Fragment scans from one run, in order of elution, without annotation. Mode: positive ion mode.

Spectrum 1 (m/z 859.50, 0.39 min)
# Peak m/z	RelativeIntensity
142.938	100
164.921	56
688.687	43
590.714	38
732.642	36
786.652	35
710.669	34
732.664	32
830.609	23
721.649	23
661.678	23
830.633	21
730.616	21
788.645	19

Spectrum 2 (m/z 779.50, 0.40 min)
# Peak m/z	RelativeIntensity
666.696	100
688.687	89
546.754	73
142.938	72
568.736	65
426.803	50
590.717	39
448.780	34
668.692	30
164.921	26
690.684	20
710.666	19
548.750	19
570.726	15

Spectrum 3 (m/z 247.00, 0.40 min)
# Peak m/z	RelativeIntensity
164.921	100
164.918	97
142.938	60
98.984	19
73.047	10
166.918	8
218.943	8
147.064	7
221.085	6
200.927	6
73.049	5
221.088	5
121.958	5
218.937	5

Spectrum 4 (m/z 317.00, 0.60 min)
# Peak m/z	RelativeIntensity
98.984	100
98.986	93
174.990	19
218.941	14
176.987	12
174.994	10
215.024	10
247.892	10
152.062	8
176.990	8
218.937	8
230.889	8
153.069	6
176.995	6

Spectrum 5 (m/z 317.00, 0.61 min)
# Peak m/z	RelativeIntensity
98.983	100
98.988	27
174.990	16
174.993	9
152.061	9
229.880	9
247.894	9
153.069	6
174.997	5
175.005	5
57.069	5
59.030	5
118.900	5
212.880	5

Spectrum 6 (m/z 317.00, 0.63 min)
# Peak m/z	RelativeIntensity
98.984	100
174.991	26
174.994	12
230.891	12
229.881	9
247.895	9
130.977	7
174.997	7
174.998	7
215.023	7
215.026	7
215.027	7
251.048	7
59.031	5

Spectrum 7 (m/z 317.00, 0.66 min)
# Peak m/z	RelativeIntensity
98.985	100
98.981	26
98.990	13
229.883	11
152.062	9
152.063	9
229.886	9
59.032	7
80.973	7
174.990	7
174.997	7
200.931	7
212.879	7
214.921	7

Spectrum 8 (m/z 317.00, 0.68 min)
# Peak m/z	RelativeIntensity
98.984	100
230.885	9
174.989	7
174.992	7
212.880	6
230.892	6
247.900	6
175.004	4
75.025	4
77.038	4
153.069	4
176.986	4
176.988	4
176.990	4

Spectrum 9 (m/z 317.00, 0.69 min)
# Peak m/z	RelativeIntensity
98.984	100
98.990	21
174.992	14
174.996	7
176.995	6
215.023	6
215.031	6
230.896	6
152.063	4
153.069	4
176.988	4
176.990	4
212.883	4
218.939	4

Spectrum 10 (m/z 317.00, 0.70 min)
# Peak m/z	RelativeIntensity
98.984	100
98.987	56
174.992	17
174.994	12
176.990	7
212.878	6
218.940	6
218.945	6
215.028	4
215.029	4
229.881	4
229.884	4
247.892	4
247.896	4

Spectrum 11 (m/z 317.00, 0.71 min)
# Peak m/z	RelativeIntensity
98.983	100
230.889	9
164.875	6
196.908	6
215.029	6
218.942	6
59.048	4
71.085	4
73.047	4
153.066	4
174.994	4
212.875	4
215.021	4
215.024	4

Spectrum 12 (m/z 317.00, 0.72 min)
# Peak m/z	RelativeIntensity
98.983	100
98.986	77
152.062	11
153.069	11
77.037	9
80.972	9
80.975	9
174.990	7
212.877	7
212.883	7
215.028	7
134.891	4
200.926	4
207.119	4

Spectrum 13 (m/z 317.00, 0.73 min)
# Peak m/z	RelativeIntensity
98.984	100
174.990	32
98.993	22
174.996	15
176.987	10
221.088	10
251.045	7
175.003	5
59.047	5
177.993	5
211.872	5
214.917	5
215.025	5
215.028	5

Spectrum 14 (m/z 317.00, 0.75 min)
# Peak m/z	RelativeIntensity
98.984	100
174.997	36
174.994	30
174.992	24
176.990	12
230.890	10
176.986	10
218.939	10
230.893	8
59.030	8
250.995	8
174.985	6
174.988	6
175.001	6

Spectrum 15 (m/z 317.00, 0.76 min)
# Peak m/z	RelativeIntensity
98.983	100
174.992	14
174.994	8
73.048	7
153.068	6
174.997	5
174.988	5
289.846	4
137.025	3
164.873	3
176.988	3
176.991	3
176.993	3
207.034	3

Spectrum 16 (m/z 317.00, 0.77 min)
# Peak m/z	RelativeIntensity
98.984	100
98.986	70
174.993	17
174.990	11
251.051	8
59.031	6
73.048	6
152.065	6
174.997	6
229.882	6
230.889	6
247.894	6
152.063	4
174.987	4

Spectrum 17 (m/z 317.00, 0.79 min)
# Peak m/z	RelativeIntensity
98.984	100
174.992	18
98.990	15
174.994	8
174.996	8
153.068	6
230.888	6
230.892	6
59.030	5
59.032	5
80.975	5
176.990	5
307.858	5
59.044	3

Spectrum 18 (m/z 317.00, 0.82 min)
# Peak m/z	RelativeIntensity
98.984	100
174.993	14
98.990	13
215.023	8
176.989	7
174.997	6
152.059	5
233.035	5
73.046	3
100.990	3
153.069	3
153.070	3
218.940	3
218.947	3

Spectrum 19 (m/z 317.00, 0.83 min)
# Peak m/z	RelativeIntensity
98.984	100
174.994	29
174.990	25
176.991	14
174.988	14
176.988	11
254.867	6
73.047	4
230.891	4
250.998	4
251.001	4
251.009	4
252.997	4
252.998	4

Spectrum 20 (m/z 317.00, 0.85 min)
# Peak m/z	RelativeIntensity
98.985	100
98.989	26
215.026	18
174.990	16
59.032	10
152.063	10
59.029	8
153.072	8
174.998	8
251.047	8
289.860	8
153.082	5
164.870	5
176.999	5

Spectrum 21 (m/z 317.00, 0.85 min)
# Peak m/z	RelativeIntensity
98.984	100
98.987	42
174.993	16
176.988	10
73.047	5
230.892	5
253.000	4
176.992	3
174.986	3
175.004	3
59.030	3
152.059	3
153.067	3
153.069	3

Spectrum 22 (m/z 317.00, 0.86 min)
# Peak m/z	RelativeIntensity
98.984	100
174.990	16
174.996	9
152.064	7
215.022	6
215.028	6
59.031	6
152.062	6
153.070	6
212.880	6
212.884	6
228.095	6
251.047	6
289.850	6

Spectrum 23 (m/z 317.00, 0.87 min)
# Peak m/z	RelativeIntensity
98.984	100
174.992	12
174.994	10
73.046	6
176.988	6
215.023	6
153.066	4
153.073	4
218.940	4
230.891	4
240.886	4
77.039	3
152.062	3
152.063	3

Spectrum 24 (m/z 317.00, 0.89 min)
# Peak m/z	RelativeIntensity
98.985	100
98.983	94
98.992	15
152.062	13
174.993	13
215.024	13
174.987	10
230.891	10
59.031	8
289.844	8
289.848	8
73.045	5
73.050	5
153.067	5

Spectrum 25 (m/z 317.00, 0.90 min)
# Peak m/z	RelativeIntensity
98.984	100
174.992	15
174.996	13
59.031	8
176.990	8
176.987	6
77.038	5
175.002	4
152.061	4
153.070	4
176.994	3
73.045	3
73.048	3
215.029	3

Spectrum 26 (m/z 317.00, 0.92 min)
# Peak m/z	RelativeIntensity
98.984	100
98.989	17
152.063	7
230.889	7
230.893	7
307.864	7
59.029	5
59.030	5
59.033	5
73.048	5
73.049	5
153.073	5
174.989	5
174.996	5

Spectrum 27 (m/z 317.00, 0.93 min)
# Peak m/z	RelativeIntensity
98.983	100
98.990	14
174.993	10
59.031	8
80.973	8
59.033	6
73.047	6
73.049	6
152.063	6
152.064	6
174.996	6
80.975	5
153.070	5
153.071	5

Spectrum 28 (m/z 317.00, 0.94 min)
# Peak m/z	RelativeIntensity
98.985	100
174.992	18
98.994	13
174.994	12
176.987	11
176.991	9
174.998	7
152.062	7
230.888	7
73.048	5
80.973	5
215.025	5
215.028	5
230.893	5

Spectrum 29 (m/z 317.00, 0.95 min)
# Peak m/z	RelativeIntensity
98.985	100
98.983	91
174.993	15
230.891	15
59.030	12
59.032	12
152.060	10
176.992	10
230.888	10
73.049	7
83.085	7
215.027	7
73.045	5
100.987	5

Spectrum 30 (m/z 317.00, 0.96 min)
# Peak m/z	RelativeIntensity
98.984	100
174.996	15
174.992	11
59.032	8
176.990	8
80.974	7
230.896	7
153.069	5
215.027	5
230.889	5
254.870	5
307.867	5
57.069	4
71.086	4

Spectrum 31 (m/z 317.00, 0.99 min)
# Peak m/z	RelativeIntensity
98.984	100
98.986	85
59.032	11
174.993	9
215.023	9
73.047	7
174.990	7
212.881	7
230.890	7
230.891	7
77.038	5
152.066	5
233.036	5
289.860	5

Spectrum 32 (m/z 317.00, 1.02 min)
# Peak m/z	RelativeIntensity
98.984	100
174.990	12
174.991	12
174.994	9
59.030	7
215.023	7
289.849	7
153.070	6
230.891	6
59.032	4
77.038	4
215.027	4
57.071	3
59.034	3

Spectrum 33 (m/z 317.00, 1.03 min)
# Peak m/z	RelativeIntensity
98.985	100
98.983	70
98.988	25
174.993	10
174.989	5
176.992	5
215.028	5
230.894	5
174.998	4
59.030	3
59.032	3
73.047	3
152.063	3
176.988	3

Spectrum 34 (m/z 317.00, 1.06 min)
# Peak m/z	RelativeIntensity
98.984	100
174.992	24
98.980	19
59.031	12
176.989	10
307.859	8
73.046	8
176.986	8
215.025	8
289.848	6
289.850	6
289.855	6
175.008	4
57.070	4

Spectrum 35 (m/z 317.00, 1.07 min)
# Peak m/z	RelativeIntensity
98.985	100
174.993	14
215.024	7
215.026	7
233.036	7
289.850	7
152.062	5
152.064	5
176.990	5
218.939	5
230.893	5
59.029	4
73.047	4
73.049	4

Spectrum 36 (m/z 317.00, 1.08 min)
# Peak m/z	RelativeIntensity
98.984	100
174.996	14
59.030	11
174.993	10
174.990	7
176.990	7
230.891	6
59.032	4
77.038	4
212.875	4
215.026	4
289.853	4
289.855	4
289.857	4

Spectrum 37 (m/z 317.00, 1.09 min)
# Peak m/z	RelativeIntensity
98.983	100
98.985	87
98.987	45
174.992	22
98.979	13
174.996	11
176.990	9
59.033	7
73.047	7
251.047	7
289.852	7
77.038	5
152.063	5
176.987	5

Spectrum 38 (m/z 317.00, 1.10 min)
# Peak m/z	RelativeIntensity
98.984	100
174.989	9
174.992	9
174.993	9
215.026	9
59.031	7
176.988	7
152.062	6
153.073	4
168.057	4
174.996	4
289.852	4
133.102	3
141.070	3

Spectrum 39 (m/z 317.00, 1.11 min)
# Peak m/z	RelativeIntensity
98.985	100
98.987	40
174.995	16
174.991	14
215.026	9
59.030	7
152.065	7
259.838	7
289.846	7
289.849	7
289.851	7
71.084	5
174.998	5
175.006	5

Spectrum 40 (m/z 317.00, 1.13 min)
# Peak m/z	RelativeIntensity
98.983	100
98.989	25
174.993	12
174.996	11
174.990	9
176.986	6
176.989	6
174.988	5
59.029	5
59.033	5
100.987	5
152.061	5
152.063	5
164.873	5

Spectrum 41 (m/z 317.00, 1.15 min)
# Peak m/z	RelativeIntensity
98.985	100
98.989	19
174.993	7
174.994	7
176.991	7
152.061	6
289.848	6
59.031	5
59.033	5
77.040	5
153.071	5
168.053	5
174.989	5
215.026	5

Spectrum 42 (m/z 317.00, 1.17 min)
# Peak m/z	RelativeIntensity
98.984	100
98.986	80
98.989	21
174.990	16
174.992	16
152.063	13
215.026	13
289.857	11
59.032	10
174.996	10
214.914	8
287.857	8
289.850	5
289.846	5

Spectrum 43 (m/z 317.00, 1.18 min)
# Peak m/z	RelativeIntensity
98.984	100
174.991	12
174.997	9
289.849	7
289.856	7
59.032	6
153.069	6
215.026	6
251.046	6
73.049	4
152.062	4
152.063	4
152.064	4
153.065	4

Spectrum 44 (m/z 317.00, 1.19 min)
# Peak m/z	RelativeIntensity
98.984	100
174.991	17
174.994	9
215.026	5
289.849	5
175.012	4
59.029	4
59.031	4
152.059	4
152.060	4
153.067	4
216.028	4
251.046	4
251.053	4

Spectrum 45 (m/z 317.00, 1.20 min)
# Peak m/z	RelativeIntensity
98.984	100
98.990	14
174.992	11
174.993	11
59.031	8
174.987	8
59.033	6
164.875	6
176.988	6
69.069	5
75.027	5
153.071	5
233.036	5
251.048	5

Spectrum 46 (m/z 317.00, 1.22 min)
# Peak m/z	RelativeIntensity
98.984	100
174.991	18
98.990	14
174.994	10
59.030	10
174.997	8
176.988	8
289.846	8
176.991	7
233.034	7
233.037	7
289.851	7
77.038	5
152.062	5

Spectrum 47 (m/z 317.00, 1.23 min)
# Peak m/z	RelativeIntensity
98.984	100
174.991	15
215.023	8
73.045	7
176.991	7
176.992	7
233.034	7
289.849	7
289.858	7
59.031	5
73.047	5
153.069	5
289.846	5
290.858	5

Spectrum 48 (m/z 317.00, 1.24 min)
# Peak m/z	RelativeIntensity
98.984	100
174.992	17
174.994	9
59.031	6
73.046	6
176.990	6
176.995	5
289.849	5
175.006	4
59.029	4
153.071	4
176.987	4
215.027	4
99.063	3

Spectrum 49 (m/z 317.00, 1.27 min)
# Peak m/z	RelativeIntensity
98.984	100
174.989	14
174.992	14
152.061	11
174.994	8
215.023	8
215.025	8
289.848	8
289.852	8
289.860	8
307.860	8
59.029	6
59.031	6
59.033	6

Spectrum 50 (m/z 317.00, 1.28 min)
# Peak m/z	RelativeIntensity
98.984	100
98.989	21
174.993	20
176.991	13
174.996	11
176.987	11
59.032	11
73.046	9
253.000	9
289.846	9
153.071	7
176.995	7
59.029	5
77.038	5

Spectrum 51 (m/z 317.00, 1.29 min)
# Peak m/z	RelativeIntensity
98.984	100
98.987	45
174.990	11
59.030	9
174.996	8
174.993	7
73.046	7
289.843	7
174.988	5
59.033	5
77.038	5
153.069	5
289.850	5
175.008	4

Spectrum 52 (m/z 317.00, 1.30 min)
# Peak m/z	RelativeIntensity
98.984	100
98.990	19
174.993	14
174.990	12
59.031	11
174.987	8
174.997	7
215.027	7
289.853	7
176.991	5
152.062	5
83.086	4
100.991	4
153.071	4

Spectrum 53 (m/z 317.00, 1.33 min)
# Peak m/z	RelativeIntensity
98.983	100
98.986	73
98.991	21
174.994	19
152.063	16
174.989	12
59.032	12
215.025	9
289.848	9
289.851	9
289.853	9
151.054	7
153.069	7
153.071	7

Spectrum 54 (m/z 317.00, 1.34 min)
# Peak m/z	RelativeIntensity
98.984	100
98.988	19
174.990	9
174.993	8
289.851	8
215.026	6
59.031	4
152.060	4
153.067	4
153.071	4
174.995	4
282.054	4
57.070	3
73.047	3

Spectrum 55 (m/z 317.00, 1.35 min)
# Peak m/z	RelativeIntensity
98.983	100
98.986	88
98.988	36
174.992	15
215.025	12
215.028	12
174.996	10
174.989	8
152.062	8
233.033	8
57.070	7
59.032	7
152.066	7
176.992	7

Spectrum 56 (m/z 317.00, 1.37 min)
# Peak m/z	RelativeIntensity
98.985	100
98.983	81
174.993	12
174.990	11
152.062	9
215.025	9
176.991	7
233.037	7
251.047	7
77.039	5
153.068	5
153.071	5
164.873	5
165.874	5

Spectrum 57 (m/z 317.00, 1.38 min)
# Peak m/z	RelativeIntensity
98.984	100
174.992	16
98.992	13
174.989	8
174.996	7
73.048	4
152.063	4
153.069	4
176.990	4
176.991	4
176.992	4
176.994	4
289.850	4
164.876	3

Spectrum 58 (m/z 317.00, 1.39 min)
# Peak m/z	RelativeIntensity
98.984	100
98.986	70
98.988	41
59.032	12
174.992	12
176.991	9
196.909	9
251.047	9
289.848	9
214.920	7
215.025	7
233.038	7
130.980	5
148.947	5

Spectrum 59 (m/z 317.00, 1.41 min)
# Peak m/z	RelativeIntensity
98.984	100
98.988	28
174.993	14
59.030	9
174.989	8
152.063	8
215.023	8
73.046	6
73.048	6
77.038	5
77.039	5
153.068	5
196.911	5
218.942	5

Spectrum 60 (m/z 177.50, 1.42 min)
# Peak m/z	RelativeIntensity
80.049	100
101.080	20
98.985	15
81.054	14
80.974	14
158.960	13
72.937	13
158.962	12
140.950	12
56.942	11
73.083	11
73.085	8
53.038	8
138.951	8

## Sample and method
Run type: blank
Method: in-house method, reversed-phase LC-HRMS
